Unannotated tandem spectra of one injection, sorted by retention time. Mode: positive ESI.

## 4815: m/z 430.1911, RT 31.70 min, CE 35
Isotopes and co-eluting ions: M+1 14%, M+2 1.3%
145.067; 5%
162.968; 9%
163.852; 6%
269.184; 4%
286.118; 3%
298.098; 4%
302.215; 10%
320.153; 5%
320.880; 50%
321.920; 80%
325.972; 4%
338.327; 15%
339.314; 86%
340.092; 96%
356.115; 7%
357.242; 6%
385.086; 100%
393.223; 4%
413.345; 51%
414.041; 3%

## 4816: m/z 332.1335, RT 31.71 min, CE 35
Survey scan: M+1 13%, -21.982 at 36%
107.039; 3%
126.990; 5%
145.100; 3%
152.021; 12%
153.008; 18%
161.868; 4%
162.877; 6%
169.889; 50%
179.944; 91%
192.953; 4%
218.957; 100%
242.992; 6%
260.985; 54%
279.001; 70%
286.213; 3%
296.997; 3%
313.359; 21%
314.264; 34%
315.115; 5%

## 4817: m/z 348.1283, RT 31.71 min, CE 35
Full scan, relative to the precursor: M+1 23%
169.037; 100%
180.095; 20%
185.029; 3%
185.986; 4%
260.106; 5%
313.158; 6%
329.241; 28%
330.231; 52%
330.921; 44%
338.889; 6%

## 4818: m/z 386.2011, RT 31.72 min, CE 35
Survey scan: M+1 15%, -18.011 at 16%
120.879; 46%
138.152; 47%
143.073; 12%
165.086; 8%
188.225; 8%
194.207; 10%
197.175; 10%
204.999; 9%
206.154; 29%
207.224; 9%
224.002; 76%
228.022; 7%
237.211; 53%
239.133; 30%
241.213; 6%
247.089; 9%
253.920; 13%
294.177; 19%
295.115; 69%
297.300; 6%
298.162; 27%
301.045; 39%
312.362; 11%
313.046; 26%
314.390; 9%
320.073; 18%
328.271; 14%
340.363; 89%
341.173; 29%
349.944; 25%
350.735; 28%
358.173; 7%
363.418; 6%
368.340; 100%
369.054; 77%
377.027; 9%

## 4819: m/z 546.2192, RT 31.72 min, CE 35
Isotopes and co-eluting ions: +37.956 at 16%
239.196; 8%
384.251; 100%

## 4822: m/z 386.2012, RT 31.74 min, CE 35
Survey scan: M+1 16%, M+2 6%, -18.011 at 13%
121.004; 32%
135.073; 14%
137.938; 37%
148.004; 6%
163.167; 4%
168.095; 4%
170.934; 7%
178.931; 7%
188.221; 9%
213.137; 4%
218.998; 9%
223.946; 51%
224.988; 10%
229.119; 4%
239.034; 4%
241.234; 3%
247.998; 5%
252.087; 5%
256.085; 9%
281.186; 9%
282.023; 7%
288.115; 6%
294.802; 100%
308.804; 7%
310.913; 4%
312.796; 17%
314.383; 10%
320.149; 7%
323.299; 4%
332.260; 6%
340.231; 42%
342.421; 17%
350.128; 30%
368.131; 96%
368.861; 96%
377.109; 13%

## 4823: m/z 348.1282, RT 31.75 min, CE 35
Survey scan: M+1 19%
169.052; 100%
180.033; 12%
313.181; 6%
329.260; 12%
330.220; 34%
330.882; 41%

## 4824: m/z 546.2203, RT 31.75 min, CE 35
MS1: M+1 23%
239.139; 9%
384.166; 100%

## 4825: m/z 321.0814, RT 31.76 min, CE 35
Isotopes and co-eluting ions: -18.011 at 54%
126.910; 18%
140.936; 3%
144.964; 48%
149.103; 4%
155.993; 6%
159.039; 14%
160.848; 4%
162.892; 45%
164.796; 3%
166.989; 4%
182.021; 3%
191.185; 3%
197.043; 7%
202.863; 5%
209.037; 6%
231.004; 10%
232.040; 4%
236.158; 12%
241.807; 5%
242.952; 19%
258.911; 3%
260.900; 5%
275.048; 19%
275.932; 6%
277.185; 8%
285.106; 31%
289.165; 4%
297.329; 7%
301.177; 4%
302.202; 15%
303.222; 100%
306.924; 31%
311.864; 37%

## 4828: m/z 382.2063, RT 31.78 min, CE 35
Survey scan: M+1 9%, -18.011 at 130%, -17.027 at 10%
110.096; 3%
124.999; 6%
148.963; 21%
156.021; 32%
167.059; 11%
184.947; 5%
202.150; 4%
203.079; 8%
220.040; 16%
233.087; 5%
252.912; 7%
257.157; 4%
265.803; 12%
267.054; 5%
269.172; 11%
276.700; 10%
293.092; 6%
293.908; 13%
304.308; 3%
306.806; 3%
309.161; 5%
317.906; 5%
318.899; 10%
322.250; 6%
325.106; 9%
328.791; 7%
336.199; 24%
337.321; 6%
340.146; 7%
346.156; 20%
347.102; 7%
364.201; 100%
365.141; 15%
366.452; 4%

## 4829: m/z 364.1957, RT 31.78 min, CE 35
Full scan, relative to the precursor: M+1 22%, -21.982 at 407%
122.016; 16%
128.937; 7%
141.177; 8%
158.051; 5%
158.903; 14%
159.926; 5%
168.933; 7%
186.834; 33%
193.985; 4%
204.027; 33%
227.133; 14%
229.121; 6%
233.975; 7%
247.011; 3%
253.268; 6%
269.866; 4%
275.083; 3%
278.180; 11%
283.122; 8%
294.147; 4%
302.365; 23%
307.213; 7%
307.965; 6%
312.750; 4%
316.394; 8%
320.200; 13%
324.279; 3%
329.359; 6%
336.396; 5%
343.276; 7%
348.173; 100%
349.139; 28%
352.294; 25%
357.257; 9%

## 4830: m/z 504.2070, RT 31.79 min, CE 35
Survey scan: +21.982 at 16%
151.976; 6%
169.995; 13%
450.285; 6%
468.328; 16%
486.213; 100%

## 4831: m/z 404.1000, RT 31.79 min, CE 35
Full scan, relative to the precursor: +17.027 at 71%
146.911; 8%
160.016; 3%
206.029; 4%
207.130; 10%
223.277; 15%
224.133; 3%
242.123; 75%
242.762; 3%
247.114; 4%
258.147; 5%
263.120; 7%
268.133; 35%
275.201; 3%
314.136; 3%
316.121; 8%
316.922; 9%
323.373; 5%
330.387; 8%
342.088; 4%
358.932; 6%
360.376; 27%
368.341; 10%
385.130; 9%
386.324; 100%
387.411; 19%
395.711; 3%

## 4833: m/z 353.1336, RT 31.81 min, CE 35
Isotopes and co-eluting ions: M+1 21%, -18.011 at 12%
182.019; 3%
190.975; 14%
204.255; 4%
210.214; 4%
223.134; 3%
250.889; 3%
255.048; 3%
261.170; 5%
265.303; 4%
293.100; 6%
312.130; 3%
317.204; 10%
324.326; 7%
325.218; 5%
333.206; 6%
335.133; 100%
336.123; 30%

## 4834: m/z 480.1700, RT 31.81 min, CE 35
141.029; 5%
184.188; 5%
185.166; 4%
200.944; 3%
205.000; 5%
229.197; 9%
246.105; 4%
247.182; 9%
264.299; 9%
265.138; 6%
280.886; 4%
282.925; 13%
300.760; 27%
315.321; 5%
317.145; 8%
324.892; 9%
348.113; 6%
359.070; 8%
390.969; 5%
395.268; 9%
407.334; 5%
407.984; 5%
408.781; 3%
415.232; 7%
416.139; 6%
420.293; 3%
432.491; 3%
434.153; 3%
435.231; 4%
436.194; 16%
444.492; 100%
451.448; 3%
457.325; 4%
462.097; 53%
462.950; 4%
470.480; 8%

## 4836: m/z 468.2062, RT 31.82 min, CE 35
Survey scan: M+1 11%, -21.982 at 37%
148.981; 19%
166.904; 25%
173.973; 16%
179.037; 14%
220.107; 8%
225.012; 8%
230.999; 12%
243.223; 11%
249.027; 7%
275.007; 7%
288.272; 12%
289.244; 15%
291.184; 7%
306.204; 82%
307.199; 9%
310.168; 13%
318.924; 11%
321.150; 8%
330.113; 9%
336.342; 39%
338.935; 23%
358.284; 9%
368.988; 11%
374.103; 8%
379.354; 11%
380.018; 9%
392.943; 16%
410.154; 19%
414.414; 16%
420.233; 8%
424.432; 20%
432.414; 68%
447.222; 12%
450.068; 100%
450.968; 35%
458.926; 11%

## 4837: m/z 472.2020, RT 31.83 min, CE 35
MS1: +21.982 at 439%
159.200; 12%
178.987; 11%
206.076; 16%
245.176; 6%
263.854; 5%
276.086; 11%
289.232; 5%
291.259; 20%
292.209; 34%
296.186; 8%
300.941; 7%
304.238; 8%
308.144; 6%
320.838; 32%
330.179; 6%
333.210; 6%
338.827; 100%
343.074; 20%
354.387; 18%
359.164; 14%
364.217; 13%
380.396; 24%
398.029; 14%
413.987; 7%
417.993; 6%
419.004; 8%
426.258; 8%
429.374; 22%
430.004; 6%
435.145; 6%
436.189; 17%
440.271; 6%
447.668; 20%
454.162; 93%
455.037; 11%
462.890; 12%

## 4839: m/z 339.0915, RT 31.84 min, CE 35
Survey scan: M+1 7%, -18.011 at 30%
130.138; 11%
131.119; 5%
140.993; 8%
157.179; 3%
159.040; 39%
163.000; 20%
177.016; 12%
197.891; 8%
209.982; 4%
215.160; 6%
219.013; 6%
233.022; 3%
247.737; 8%
261.218; 8%
273.307; 4%
275.183; 4%
278.966; 4%
282.248; 7%
283.026; 5%
293.176; 19%
294.232; 5%
295.207; 14%
297.805; 4%
302.292; 11%
303.118; 22%
303.988; 3%
311.160; 9%
321.237; 100%
322.169; 11%
330.165; 11%

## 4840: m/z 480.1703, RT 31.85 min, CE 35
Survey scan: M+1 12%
197.036; 6%
205.023; 15%
217.084; 8%
227.049; 4%
233.130; 6%
262.977; 5%
264.157; 5%
265.186; 11%
267.914; 5%
282.698; 11%
299.082; 4%
300.189; 13%
318.045; 12%
319.244; 4%
320.822; 6%
333.177; 8%
340.237; 4%
343.115; 6%
348.066; 14%
349.098; 10%
351.142; 9%
358.955; 5%
374.317; 14%
391.375; 7%
394.047; 4%
394.777; 6%
398.365; 6%
408.277; 9%
409.086; 10%
421.066; 20%
423.141; 6%
427.177; 8%
442.902; 8%
462.164; 100%
463.034; 13%
470.841; 13%

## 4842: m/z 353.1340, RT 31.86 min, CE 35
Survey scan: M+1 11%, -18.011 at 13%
191.132; 4%
233.074; 9%
247.085; 6%
251.266; 4%
256.190; 4%
261.178; 5%
293.039; 4%
308.688; 4%
309.318; 9%
311.977; 3%
325.271; 7%
331.357; 3%
335.204; 100%
336.268; 34%
337.812; 3%

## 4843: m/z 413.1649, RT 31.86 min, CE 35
137.931; 10%
145.903; 9%
233.289; 16%
239.238; 16%
247.289; 14%
250.006; 6%
251.079; 13%
258.115; 11%
266.994; 21%
274.002; 6%
301.240; 4%
308.232; 18%
315.678; 5%
319.129; 20%
337.094; 6%
338.016; 31%
339.850; 12%
349.305; 5%
357.290; 10%
367.133; 10%
369.358; 18%
376.983; 9%
377.983; 10%
383.200; 10%
395.041; 100%
404.447; 12%

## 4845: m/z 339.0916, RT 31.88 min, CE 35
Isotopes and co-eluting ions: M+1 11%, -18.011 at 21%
144.977; 11%
158.955; 14%
162.948; 24%
175.920; 3%
177.068; 14%
197.253; 3%
210.041; 4%
250.843; 7%
279.091; 4%
285.914; 5%
295.053; 6%
303.077; 8%
306.260; 4%
311.280; 13%
320.129; 20%
321.123; 100%
329.912; 8%
332.679; 5%

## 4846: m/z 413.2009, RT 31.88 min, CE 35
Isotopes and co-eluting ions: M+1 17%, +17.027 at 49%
133.017; 6%
140.094; 15%
145.834; 7%
147.882; 8%
153.145; 13%
191.053; 10%
213.211; 7%
216.962; 6%
233.233; 6%
234.207; 11%
238.019; 7%
251.075; 54%
265.197; 13%
270.750; 12%
272.135; 6%
273.225; 7%
277.129; 7%
281.157; 27%
289.225; 8%
290.231; 6%
295.261; 8%
297.269; 5%
316.157; 5%
325.988; 18%
326.734; 5%
332.905; 6%
334.146; 6%
340.308; 7%
342.735; 17%
350.727; 6%
355.127; 18%
377.312; 24%
383.254; 11%
386.073; 15%
395.171; 100%
403.830; 34%

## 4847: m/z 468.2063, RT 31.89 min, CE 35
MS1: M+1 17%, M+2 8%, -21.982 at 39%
148.913; 9%
159.960; 6%
202.153; 20%
211.225; 5%
249.111; 5%
252.749; 6%
259.150; 6%
270.158; 13%
284.227; 9%
287.804; 16%
305.165; 10%
306.099; 65%
311.223; 5%
317.995; 6%
321.338; 6%
329.109; 4%
336.128; 64%
342.884; 15%
348.159; 9%
370.681; 10%
378.250; 5%
384.174; 6%
386.815; 12%
393.402; 8%
403.777; 7%
410.239; 6%
414.752; 55%
415.363; 5%
422.106; 4%
425.215; 4%
435.872; 4%
440.039; 9%
450.101; 100%
450.869; 19%
453.740; 9%
459.727; 7%

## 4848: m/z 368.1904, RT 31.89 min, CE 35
105.092; 9%
127.122; 4%
158.942; 4%
171.101; 3%
172.989; 5%
174.925; 4%
188.236; 4%
188.994; 7%
205.924; 10%
211.100; 7%
213.073; 5%
230.282; 5%
230.944; 23%
248.876; 100%
265.922; 7%
277.017; 16%
282.130; 3%
286.946; 3%
296.951; 10%
303.284; 5%
304.945; 11%
307.958; 6%
315.034; 97%
323.969; 11%
327.365; 10%
332.093; 13%
332.991; 10%
341.215; 5%
350.212; 45%
350.964; 16%
359.213; 10%

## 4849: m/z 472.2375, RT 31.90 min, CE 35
144.973; 6%
163.060; 11%
179.056; 44%
206.136; 6%
224.207; 10%
238.226; 10%
245.089; 18%
257.805; 6%
263.091; 6%
274.333; 7%
288.111; 11%
291.281; 9%
292.195; 22%
297.237; 13%
308.122; 18%
310.059; 47%
320.963; 13%
324.804; 6%
338.216; 15%
338.953; 100%
340.225; 7%
343.131; 17%
349.186; 9%
368.441; 6%
379.835; 9%
396.770; 6%
398.001; 32%
412.903; 22%
418.399; 12%
426.829; 9%
429.280; 19%
436.320; 7%
449.804; 10%
454.252; 98%
459.669; 8%
462.709; 19%

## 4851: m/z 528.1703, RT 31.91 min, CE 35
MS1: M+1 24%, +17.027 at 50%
330.125; 4%
348.159; 100%
365.909; 72%
390.202; 3%
408.091; 3%
453.396; 6%
510.063; 14%

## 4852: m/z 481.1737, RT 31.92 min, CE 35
203.072; 6%
233.063; 7%
250.124; 12%
269.304; 7%
282.795; 7%
283.942; 10%
289.744; 5%
296.014; 8%
301.200; 13%
312.094; 5%
317.110; 6%
319.256; 60%
340.189; 17%
349.286; 45%
357.280; 5%
361.118; 5%
375.230; 6%
381.195; 7%
399.327; 9%
406.242; 9%
409.280; 6%
410.068; 6%
418.998; 8%
421.336; 17%
424.436; 6%
427.090; 17%
434.413; 7%
435.201; 29%
437.298; 22%
443.482; 9%
444.394; 39%
445.504; 76%
446.239; 13%
453.106; 4%
463.115; 100%
471.453; 18%

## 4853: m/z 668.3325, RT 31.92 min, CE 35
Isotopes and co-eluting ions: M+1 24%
327.166; 100%
488.908; 4%

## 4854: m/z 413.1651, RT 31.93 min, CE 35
137.087; 4%
142.001; 4%
148.169; 6%
165.111; 4%
208.948; 4%
213.125; 5%
214.794; 8%
217.230; 4%
219.277; 7%
233.211; 3%
258.135; 5%
272.041; 5%
274.171; 10%
277.340; 9%
279.926; 6%
280.875; 6%
291.979; 18%
297.229; 11%
301.203; 6%
303.086; 6%
307.134; 4%
327.179; 4%
331.947; 7%
339.886; 8%
367.151; 20%
368.294; 8%
371.761; 16%
377.234; 33%
378.125; 3%
378.880; 13%
381.030; 5%
395.219; 100%
396.325; 18%
404.168; 18%

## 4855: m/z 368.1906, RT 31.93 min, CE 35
104.903; 5%
127.023; 7%
160.896; 3%
171.139; 5%
189.087; 5%
206.033; 11%
207.100; 10%
211.122; 6%
213.038; 3%
226.953; 6%
229.151; 4%
231.050; 31%
248.847; 100%
251.036; 3%
258.715; 4%
266.040; 15%
266.970; 4%
276.914; 7%
279.963; 8%
281.077; 4%
289.051; 6%
296.805; 8%
304.984; 5%
314.994; 76%
323.101; 7%
324.080; 13%
327.363; 5%
332.866; 24%
350.175; 68%
350.948; 29%
359.011; 13%

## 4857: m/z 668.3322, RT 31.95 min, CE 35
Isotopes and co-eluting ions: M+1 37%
327.253; 100%

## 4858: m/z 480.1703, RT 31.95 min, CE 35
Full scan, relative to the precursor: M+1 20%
213.141; 4%
234.203; 4%
249.149; 17%
250.161; 5%
261.324; 9%
282.136; 4%
284.148; 5%
290.006; 5%
306.131; 7%
319.107; 51%
324.312; 6%
333.699; 9%
345.428; 6%
349.280; 19%
355.022; 5%
361.251; 22%
366.259; 12%
380.812; 3%
387.654; 4%
389.203; 6%
391.411; 3%
406.154; 17%
410.304; 4%
415.228; 3%
419.309; 4%
421.161; 33%
435.130; 16%
437.362; 17%
442.265; 11%
444.862; 21%
445.706; 71%
454.456; 6%
462.001; 4%
463.174; 100%
464.125; 7%
471.780; 14%

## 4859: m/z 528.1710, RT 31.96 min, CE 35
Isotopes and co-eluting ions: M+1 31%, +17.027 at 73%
171.969; 3%
314.153; 5%
330.220; 16%
348.012; 91%
366.128; 100%
396.152; 6%
399.157; 3%
408.122; 5%
439.784; 7%
473.848; 3%
492.499; 4%
510.133; 25%
511.083; 4%
519.120; 5%

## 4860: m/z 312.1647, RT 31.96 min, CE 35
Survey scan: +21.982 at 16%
115.064; 26%
132.911; 100%
147.997; 3%
149.999; 7%
183.050; 3%
215.103; 3%
227.976; 3%
228.948; 4%
266.182; 14%
267.112; 5%
268.158; 4%
270.113; 8%
276.329; 3%
277.173; 4%
279.793; 3%
291.243; 4%
294.123; 80%
295.061; 25%
302.994; 9%
305.955; 3%

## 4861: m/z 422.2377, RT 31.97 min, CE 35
207.106; 4%
225.052; 31%
243.017; 7%
248.139; 4%
260.302; 11%
261.209; 100%
275.138; 8%
279.169; 5%
282.799; 4%
301.089; 8%
356.429; 5%
359.063; 3%
377.338; 4%
378.117; 7%
387.019; 4%
404.052; 16%
405.066; 5%

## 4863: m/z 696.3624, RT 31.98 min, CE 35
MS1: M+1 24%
327.245; 100%

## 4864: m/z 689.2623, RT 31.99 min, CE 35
213.191; 15%
299.293; 3%
328.217; 6%
348.063; 4%
406.993; 5%
473.406; 5%
486.351; 8%
496.891; 5%
508.952; 5%
527.292; 100%
557.384; 10%
569.493; 4%
582.606; 4%
583.694; 6%
601.364; 4%
648.096; 3%
652.359; 8%
653.366; 7%
657.118; 5%
671.551; 18%
679.129; 4%

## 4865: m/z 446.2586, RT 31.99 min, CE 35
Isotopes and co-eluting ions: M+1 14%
135.007; 4%
165.093; 5%
239.092; 100%

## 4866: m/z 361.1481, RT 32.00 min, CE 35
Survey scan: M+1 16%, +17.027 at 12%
116.976; 3%
135.063; 12%
153.009; 18%
163.005; 38%
181.101; 100%
198.999; 84%
307.145; 3%
325.174; 5%
343.083; 13%

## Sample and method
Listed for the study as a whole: Petroselinum crispum, blank sample
Mass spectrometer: LTQ-FT (Thermo Fisher Scientific)
Sample: organism: Petroselinum crispum; treatment: greenhouse grown, 34S labeled; tissue: shoot
Study: LC-MS analysis of parsley
Repository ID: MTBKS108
